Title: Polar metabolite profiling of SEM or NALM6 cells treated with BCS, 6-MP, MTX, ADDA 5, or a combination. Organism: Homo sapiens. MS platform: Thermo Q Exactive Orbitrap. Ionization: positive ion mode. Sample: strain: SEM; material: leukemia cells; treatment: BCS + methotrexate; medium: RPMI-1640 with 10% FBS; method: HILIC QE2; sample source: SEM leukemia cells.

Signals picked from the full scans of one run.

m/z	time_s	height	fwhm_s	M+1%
255.061	468	1.6e5	31	-
172.141	468	1.5e5	13	-
150.055	468	1.5e5	31	-
318.079	470	1.3e6	16	-
104.071	470	1.2e6	31	-
89.035	470	9.6e5	16	-
415.156	470	2.7e5	15	-
380.119	470	2.0e5	32	-
274.118	470	1.8e5	7	-
380.167	470	1.6e5	60	-
257.027	470	1.6e5	7	-
130.159	470	1.5e5	28	-
242.066	471	8.4e5	22	-
276.108	471	4.9e5	28	-
308.069	471	2.3e5	19	-
329.048	471	2.2e5	16	-
302.135	471	2.1e5	22	-
385.136	471	1.9e5	10	-
209.060	473	2.8e5	9	-
260.124	473	2.2e5	26	-
246.108	473	2.1e5	19	-
235.108	473	1.9e5	45	-
316.102	473	1.7e5	38	-
252.108	474	7.5e5	69	-
400.098	474	6.6e5	15	26
319.113	474	4.6e5	34	-
231.061	474	2.6e5	28	-
255.108	474	2.4e5	10	-
243.050	474	2.4e5	25	-
261.080	474	2.3e5	16	-
246.001	474	2.0e5	31	-
223.101	474	1.8e5	31	-
284.087	474	1.6e5	15	-
296.072	474	1.5e5	10	-
470.140	474	1.5e5	24	-
146.165	474	1.3e5	16	-
143.056	474	1.2e5	10	-
144.066	476	9.6e5	34	-
433.091	476	5.7e5	61	-
379.087	476	2.9e5	22	-
194.066	476	2.4e5	19	-
253.118	476	1.9e5	25	-
151.087	476	1.8e5	10	-
140.082	476	1.4e5	15	-
415.080	477	8.5e5	32	24
318.129	477	3.4e5	19	-
275.100	477	2.6e5	25	-
195.038	477	2.4e5	12	-
236.014	477	2.3e5	28	-
427.098	477	2.2e5	37	-
339.129	477	1.7e5	28	-
311.108	477	1.7e5	23	-
324.092	477	1.4e5	10	-
455.129	477	1.4e5	6	-
406.098	478	3.5e5	23	-
285.108	478	2.5e5	48	-
146.081	478	2.5e5	38	-
393.113	478	2.4e5	22	-
663.069	478	2.4e5	12	-
306.100	478	1.6e5	7	-
194.045	478	1.5e5	10	-
338.341	478	1.4e5	21	-
276.195	480	1.0e6	111	20
218.066	480	4.2e5	35	-
110.024	480	2.1e5	31	-
191.038	480	1.8e5	29	-
375.150	480	1.8e5	23	-
174.059	480	1.6e5	10	-
362.086	480	1.6e5	6	-
176.092	480	1.4e5	10	-
173.092	481	6.8e5	37	-
385.127	481	4.7e5	12	-
444.124	481	4.2e5	38	-
353.043	481	4.1e5	15	-
339.082	481	2.8e5	19	-
413.064	481	1.9e5	32	-
234.061	481	1.7e5	24	-
395.129	481	1.6e5	23	-
330.081	481	1.6e5	32	-
360.092	481	1.6e5	28	-
300.070	481	1.5e5	40	-
236.076	483	1.0e6	23	-
220.101	483	3.3e5	18	-
198.089	483	3.0e5	12	-
344.097	483	2.4e5	47	-
176.055	483	2.4e5	26	-
395.071	483	2.3e5	7	-
378.122	483	1.7e5	19	-
421.108	483	1.3e5	19	-
159.077	484	8.9e5	20	-
455.087	484	2.7e5	32	-
163.133	484	1.6e5	59	-
178.050	484	1.5e5	28	-
198.185	484	1.5e5	18	-
423.124	484	1.4e5	10	-
243.061	484	1.3e5	18	-
376.134	486	1.1e6	42	18
403.098	486	9.2e5	67	22
348.092	486	7.3e5	22	-
810.132	486	4.7e5	15	-
